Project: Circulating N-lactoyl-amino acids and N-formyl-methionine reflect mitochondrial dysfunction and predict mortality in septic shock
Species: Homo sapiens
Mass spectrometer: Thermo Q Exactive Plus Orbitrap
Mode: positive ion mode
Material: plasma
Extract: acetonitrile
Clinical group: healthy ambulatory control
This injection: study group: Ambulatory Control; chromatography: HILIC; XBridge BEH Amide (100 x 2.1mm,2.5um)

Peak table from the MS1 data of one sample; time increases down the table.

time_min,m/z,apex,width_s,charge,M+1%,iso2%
4.80,511.050,5.4e4,5,-,-,-
4.80,94.065,4.9e4,5,-,-,-
4.80,392.287,4.7e4,14,-,-,-
4.80,269.074,4.6e4,5,-,-,-
4.82,391.101,1.0e6,5,-,-,-
4.82,119.084,4.8e5,6,-,-,-
4.82,390.105,2.9e5,5,-,-,-
4.82,408.074,2.6e5,4,-,-,-
4.82,407.076,2.6e5,6,-,-,-
4.82,245.948,2.5e5,4,-,-,-
4.82,209.073,2.1e5,6,-,-,-
4.82,221.076,1.7e5,5,-,-,-
4.82,494.079,1.6e5,6,-,-,-
4.82,197.053,1.4e5,5,-,-,-
4.82,169.058,1.2e5,6,-,-,-
4.82,198.021,1.1e5,5,-,-,-
4.82,181.046,1.1e5,5,-,-,-
4.82,110.071,1.1e5,23,-,-,-
4.82,101.071,1.0e5,38,-,-,-
4.82,103.050,9.9e4,14,-,-,-
4.82,189.123,8.8e4,6,-,-,-
4.82,406.079,6.5e4,5,-,-,-
4.82,289.071,5.3e4,5,-,-,-
4.83,219.027,4.5e5,6,-,-,-
4.83,201.984,2.5e5,6,-,-,-
4.83,295.058,1.8e5,6,-,-,-
4.83,187.108,1.4e5,7,-,-,-
4.83,306.131,8.6e4,5,-,-,-
4.85,136.043,6.7e5,7,-,-,-
4.85,118.129,5.6e5,5,-,-,-
4.85,118.101,3.4e5,6,-,-,-
4.85,118.074,2.8e5,5,-,-,-
4.85,118.094,2.3e5,7,-,-,-
4.85,307.096,2.1e5,6,-,-,-
4.85,162.050,2.1e5,7,-,-,-
4.85,670.043,1.9e5,4,-,-,-
4.85,337.142,1.1e5,8,-,-,-
4.85,72.078,8.1e4,5,-,-,-
4.85,408.179,7.0e4,8,-,-,-
4.85,256.093,3.8e4,6,-,-,-
